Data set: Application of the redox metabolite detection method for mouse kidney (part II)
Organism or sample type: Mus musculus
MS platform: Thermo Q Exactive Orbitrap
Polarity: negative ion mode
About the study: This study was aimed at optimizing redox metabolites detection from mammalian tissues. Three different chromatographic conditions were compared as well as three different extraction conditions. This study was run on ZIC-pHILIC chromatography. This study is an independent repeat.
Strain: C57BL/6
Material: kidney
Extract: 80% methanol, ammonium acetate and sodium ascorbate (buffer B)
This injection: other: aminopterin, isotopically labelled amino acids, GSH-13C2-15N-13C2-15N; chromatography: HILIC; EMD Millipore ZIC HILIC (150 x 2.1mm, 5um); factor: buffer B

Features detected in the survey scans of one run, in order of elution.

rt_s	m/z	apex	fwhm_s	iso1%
497	238.128	4.8e4	4	-
497	265.164	4.7e4	4	-
497	383.081	4.6e4	4	-
498	135.025	3.3e5	13	-
498	133.014	1.6e5	34	-
498	143.071	1.6e5	55	-
498	253.217	1.4e5	14	-
498	138.020	1.1e5	39	-
498	254.698	9.3e4	3	-
498	159.066	6.0e4	15	-
498	529.156	5.4e4	7	-
498	131.071	5.3e4	6	-
498	408.118	4.7e4	12	-
498	362.076	4.7e4	4	-
498	574.086	4.6e4	12	-
500	219.028	2.5e5	19	-
500	372.124	1.2e5	10	-
500	145.051	1.1e5	43	-
500	181.006	8.7e4	6	-
500	364.154	6.7e4	10	-
500	265.028	5.9e4	15	-
500	235.121	5.8e4	4	-
500	392.160	5.6e4	4	-
501	385.133	3.7e5	13	19
501	117.019	3.0e5	6	-
501	275.041	2.9e5	26	-
501	259.020	1.6e5	15	-
501	320.092	1.4e5	10	-
501	243.034	1.3e5	9	4
501	401.097	9.4e4	10	-
501	429.097	9.1e4	13	-
501	161.009	8.9e4	40	-
501	269.249	8.1e4	4	-
501	241.145	5.8e4	15	-
501	309.005	5.7e4	4	-
501	429.084	5.2e4	7	-
501	373.099	4.8e4	6	-
501	535.060	4.7e4	4	-
501	511.089	4.6e4	4	-
501	223.134	4.6e4	4	-
502	363.151	3.5e5	12	-
503	237.029	4.2e5	16	-
503	135.036	2.7e5	13	-
503	407.115	2.1e5	13	-
503	288.120	1.8e5	9	21
503	259.011	1.2e5	16	-
503	111.009	1.0e5	9	-
503	307.028	9.7e4	9	-
503	197.987	9.7e4	12	-
503	116.072	9.6e4	12	-
503	302.092	9.5e4	16	-
503	419.204	9.0e4	4	32
503	324.992	7.9e4	11	-
503	364.976	5.6e4	6	-
503	221.182	5.2e4	6	-
503	407.103	4.9e4	6	-
503	300.040	4.8e4	7	-
504	279.048	5.6e4	6	-
504	309.018	2.4e5	12	-
504	207.068	2.0e5	19	-
504	171.066	1.2e5	34	-
504	376.137	1.1e5	8	-
504	185.013	9.7e4	9	-
504	223.028	9.0e4	19	-
504	241.039	8.8e4	5	-
504	239.140	8.6e4	16	-
504	190.036	7.2e4	10	-
504	224.083	6.9e4	15	-
504	443.177	5.6e4	10	-
504	286.045	5.0e4	3	-
504	220.147	4.8e4	9	-
504	254.698	4.7e4	7	-
506	174.041	7.5e4	19	-
506	166.023	7.2e4	10	-
506	393.119	7.0e4	12	-
506	234.158	5.9e4	4	-
506	127.040	5.9e4	28	-
506	117.056	5.2e4	12	-
506	371.067	5.0e4	6	-
506	489.107	4.8e4	3	-
506	290.088	4.7e4	12	-
506	235.121	4.7e4	6	-
506	301.031	4.6e4	4	-
507	71.014	3.4e5	10	-
507	284.049	2.4e5	18	-
507	331.000	1.2e5	12	-
507	324.983	9.6e4	15	-
507	74.993	6.9e4	10	-
507	170.028	6.0e4	24	-
507	181.098	5.8e4	6	-
507	206.072	5.4e4	6	-
508	284.125	1.2e5	15	5
508	363.023	9.9e4	23	-
509	181.084	1.8e5	12	-
509	421.195	1.6e5	12	18
509	205.160	1.2e5	53	-
509	375.115	1.0e5	14	-
509	155.108	9.2e4	36	-
509	140.978	9.2e4	21	-
509	198.088	7.3e4	12	-
509	137.941	7.2e4	30	-
509	206.950	6.9e4	19	-
509	176.057	6.9e4	7	-
509	262.976	5.8e4	7	-
509	309.102	5.7e4	12	-
509	276.044	5.6e4	6	-
509	200.174	5.4e4	10	-
509	286.048	4.8e4	7	-
509	315.396	4.8e4	4	-
509	98.967	4.6e4	7	-
510	429.143	5.7e4	7	-
510	133.087	1.4e5	46	-
510	188.939	1.3e5	25	-
510	385.117	1.1e5	15	32
510	308.995	5.5e4	7	-
510	301.005	5.2e4	3	-
510	234.158	5.1e4	4	-
510	155.071	4.7e4	30	-
512	117.019	2.2e5	49	-
512	361.136	1.7e5	10	27
512	111.009	1.0e5	9	-
512	153.020	9.6e4	16	-
512	154.087	7.4e4	15	-
512	285.057	6.1e4	7	-
512	254.015	5.0e4	13	-
513	315.094	3.8e5	21	14
513	300.130	3.8e5	10	11
513	308.099	2.9e5	16	-
513	122.968	1.5e5	33	-
513	156.943	1.1e5	19	-
513	185.082	7.9e4	36	-
513	419.179	7.5e4	10	-
513	350.073	6.4e4	23	-
513	187.098	6.2e4	16	-
513	275.054	5.7e4	13	-
513	169.123	5.4e4	6	-
513	86.000	5.3e4	25	-
513	222.915	5.3e4	12	-
513	305.141	4.7e4	9	-
513	208.935	4.7e4	12	-
515	135.945	1.8e5	49	-
515	112.986	1.4e5	24	-
515	228.932	7.7e4	12	-
515	141.056	5.6e4	19	-
515	204.913	5.3e4	10	-
515	198.954	4.8e4	6	-
516	203.104	2.4e5	15	-
516	146.046	2.3e5	16	-
516	141.980	6.3e4	18	-
516	130.015	4.7e4	12	-
518	96.977	2.7e5	10	-
518	237.124	2.0e5	44	-
518	197.055	1.6e5	19	-
518	144.975	1.4e5	56	-
518	191.067	1.1e5	18	-
518	125.900	8.7e4	10	-
518	137.024	5.9e4	9	-
518	185.118	5.8e4	10	-
518	300.039	5.5e4	7	-
518	212.054	4.7e4	10	-
519	334.992	4.9e4	16	-
519	189.088	2.6e5	15	-
519	154.947	8.9e4	15	-
519	200.054	8.1e4	10	-
519	72.993	7.5e4	19	-
519	228.999	7.5e4	19	-
519	159.066	7.1e4	16	-
519	157.051	6.9e4	24	-
519	299.025	6.9e4	13	-
519	166.023	6.2e4	18	-
519	173.958	6.0e4	19	-
519	156.982	5.9e4	13	-
519	170.997	5.8e4	16	-
519	107.934	5.3e4	18	-
519	194.082	5.2e4	22	-
519	220.147	4.7e4	10	-
519	169.098	4.7e4	15	-
519	116.080	4.6e4	16	-
520	439.149	7.9e4	12	38
521	141.017	3.1e5	16	-
521	149.046	2.0e5	25	-
521	360.123	1.3e5	10	18
521	383.101	1.2e5	13	-
521	99.009	1.0e5	9	-
521	83.014	8.7e4	13	-
521	169.087	8.3e4	24	-
521	307.085	6.7e4	9	-
521	294.135	6.0e4	13	-
521	184.961	5.9e4	21	-
521	300.076	5.5e4	9	-
521	211.001	5.5e4	7	-
521	183.103	4.9e4	19	-
522	292.016	5.8e4	10	-
522	153.017	2.2e5	18	-
522	166.044	1.9e5	15	-
522	686.104	1.6e5	10	32
522	265.148	1.2e5	37	18
522	318.131	1.2e5	15	-
522	193.072	1.2e5	22	-
522	74.025	8.5e4	16	-
522	200.174	5.5e4	13	-
522	174.013	5.5e4	22	-
522	154.015	5.3e4	9	-
522	173.082	4.9e4	15	-
522	332.558	4.8e4	10	-
524	176.044	1.3e5	12	-
524	288.120	1.0e5	13	-
524	125.024	1.0e5	22	-
524	105.936	9.6e4	39	-
524	245.013	8.6e4	13	-
524	273.073	7.6e4	16	-
524	135.045	7.4e4	21	-
524	187.061	7.2e4	30	-
524	111.045	5.0e4	21	-
525	303.125	3.8e5	10	10
525	85.030	3.3e5	43	-
525	123.061	3.0e5	16	-
525	185.020	2.8e5	16	-
525	282.034	1.8e5	12	-
525	209.030	9.4e4	12	-
525	111.009	9.1e4	15	-
525	417.188	8.2e4	21	25
525	546.172	7.7e4	9	-
525	419.067	5.7e4	7	-
525	111.020	5.7e4	15	-
525	117.056	5.7e4	18	-
525	277.033	5.1e4	15	-
525	610.611	5.0e4	14	-
525	273.007	4.6e4	15	-
526	547.169	2.4e5	10	-
526	463.094	1.8e5	14	-
526	361.008	1.8e5	15	12
526	353.090	8.5e4	13	-
526	131.035	3.1e5	44	-
526	227.993	1.9e5	16	-
526	177.041	8.0e4	18	-
526	149.097	7.1e4	28	-
526	294.179	6.2e4	37	-
526	462.098	5.7e4	10	-
526	258.008	4.8e4	6	-
528	224.065	8.2e4	5	-
528	310.115	2.7e5	7	16
528	343.137	2.2e5	9	-
528	228.064	1.6e5	6	-
528	212.065	1.1e5	10	-
528	78.959	8.7e4	7	-
528	460.107	8.2e4	6	-
528	211.084	7.7e4	9	-
528	141.092	6.7e4	25	-
528	548.172	5.4e4	10	-
528	192.037	5.3e4	6	-
528	307.114	5.1e4	7	-
529	283.114	1.3e5	7	6
529	324.058	7.3e4	16	-
529	152.044	2.1e5	18	-
529	332.057	1.7e5	13	-
529	205.053	7.9e4	18	-
529	155.059	7.6e4	9	-
529	274.177	6.3e4	10	-
529	473.240	5.5e4	19	-
529	238.128	4.9e4	3	-
529	263.071	4.9e4	7	-
529	454.241	4.8e4	9	-
531	277.059	1.2e5	7	-
531	229.988	8.8e4	10	-
531	335.075	8.5e4	12	-
531	411.165	8.1e4	11	-
531	162.049	7.7e4	19	-
531	227.071	7.6e4	7	-
531	534.162	7.0e4	6	-
531	235.122	6.6e4	6	-
531	282.252	5.5e4	4	-
531	185.118	5.4e4	9	-
531	223.134	5.3e4	4	-
532	78.959	2.5e5	6	-
532	170.998	1.7e5	7	-
532	131.066	1.2e5	10	-
532	207.004	1.2e5	13	-
532	90.028	1.0e5	24	-
532	226.964	9.8e4	10	-
532	306.087	7.8e4	9	-
532	306.076	7.6e4	10	-
532	298.024	5.2e4	3	-
534	294.029	2.9e5	18	-
534	511.102	1.7e5	9	-
534	322.083	1.4e5	25	-
534	383.551	1.3e5	10	26
534	99.045	9.9e4	27	-
534	352.084	9.7e4	10	-
534	259.105	9.6e4	7	-
534	250.153	7.6e4	4	-
534	257.092	6.9e4	4	-
534	402.079	5.7e4	3	-
534	257.114	5.0e4	6	-
534	253.002	4.7e4	4	-
535	362.078	1.3e5	9	-
535	346.127	1.6e5	14	-
535	243.083	1.3e5	8	-
535	202.072	1.0e5	10	-
535	318.071	1.0e5	13	-
535	237.003	8.9e4	11	-
535	317.113	8.7e4	4	-
535	239.060	8.6e4	14	-
535	255.365	8.4e4	6	-
535	360.070	8.1e4	10	-
535	262.153	7.8e4	7	-
535	306.067	7.2e4	10	-
535	376.139	5.9e4	13	-
535	576.202	5.6e4	9	-
535	365.091	5.4e4	4	-
535	433.131	5.3e4	4	-
535	637.196	5.0e4	10	-
535	450.092	4.9e4	10	-
536	329.120	8.9e4	13	-
537	318.116	4.1e5	14	-
537	230.020	3.9e5	15	-
537	228.081	3.5e5	16	14
537	318.112	3.4e5	13	-
537	96.969	3.3e5	6	-
537	381.543	3.0e5	10	30
537	305.074	1.5e5	9	-
537	124.015	1.5e5	6	-
537	213.017	1.4e5	15	-
537	89.044	1.4e5	13	-
537	318.121	1.2e5	15	-
537	511.603	1.1e5	4	-
537	234.697	8.8e4	6	-
537	98.025	8.6e4	9	-
537	250.145	7.8e4	20	-
537	639.655	7.1e4	3	-
537	227.115	6.7e4	4	-
537	597.181	6.1e4	9	-
537	358.128	5.2e4	9	-
537	575.145	4.9e4	4	-
538	575.200	2.4e5	13	-
538	644.270	1.4e5	13	-
538	317.120	6.5e4	12	-
538	255.032	3.6e5	13	28
538	302.101	3.4e5	15	19
538	79.957	3.3e5	9	-
538	115.004	2.9e5	26	-
538	177.029	2.0e5	22	-
538	860.267	1.9e5	7	-
538	418.148	1.5e5	6	-
538	485.184	1.3e5	9	-
538	292.072	1.2e5	7	-
538	151.017	1.1e5	6	-
538	257.092	9.1e4	4	-
538	605.164	9.0e4	10	-
538	155.108	9.0e4	10	-
538	340.078	9.0e4	16	-
538	693.266	7.0e4	12	20
539	300.085	2.5e5	13	-
540	167.012	2.4e5	17	-
540	124.001	1.8e5	10	-
540	219.004	1.6e5	15	-
540	443.108	1.1e5	10	-
540	359.043	9.4e4	16	-
540	83.014	9.4e4	18	-
540	625.143	8.9e4	6	-
540	302.035	8.5e4	13	-
540	557.143	6.4e4	7	-
540	427.150	5.7e4	4	-
540	345.142	5.7e4	7	-
540	236.978	5.6e4	6	-
541	368.038	3.9e5	16	-
541	432.128	2.1e5	12	-
541	141.007	2.1e5	18	-
541	254.989	1.3e5	4	-
541	528.107	1.1e5	12	-
541	79.526	1.1e5	15	-
541	171.066	1.1e5	6	-
541	226.964	1.0e5	6	-
541	241.144	6.2e4	3	-
541	239.140	6.0e4	7	-
543	728.177	4.3e5	12	-
543	96.970	3.7e5	7	-
543	318.004	2.0e5	13	-
543	302.136	1.9e5	19	-
543	763.233	1.8e5	12	-
543	316.035	1.6e5	15	-
543	639.219	1.6e5	9	19
543	344.019	1.4e5	4	-
543	393.535	1.4e5	10	-
543	231.099	1.4e5	16	-
543	258.038	1.1e5	4	-
543	526.119	1.1e5	15	-
543	514.201	8.3e4	10	-
543	86.516	7.7e4	9	-
543	259.129	7.2e4	4	-
544	693.123	4.2e5	12	20
544	211.001	3.3e5	12	-
544	473.066	1.7e5	11	-
544	321.104	1.4e5	14	-
544	353.097	1.2e5	16	-
544	282.092	1.0e5	14	-
544	424.033	8.2e4	10	-
544	374.055	7.3e4	4	-
544	223.028	6.7e4	4	-
545	522.088	3.5e5	9	-
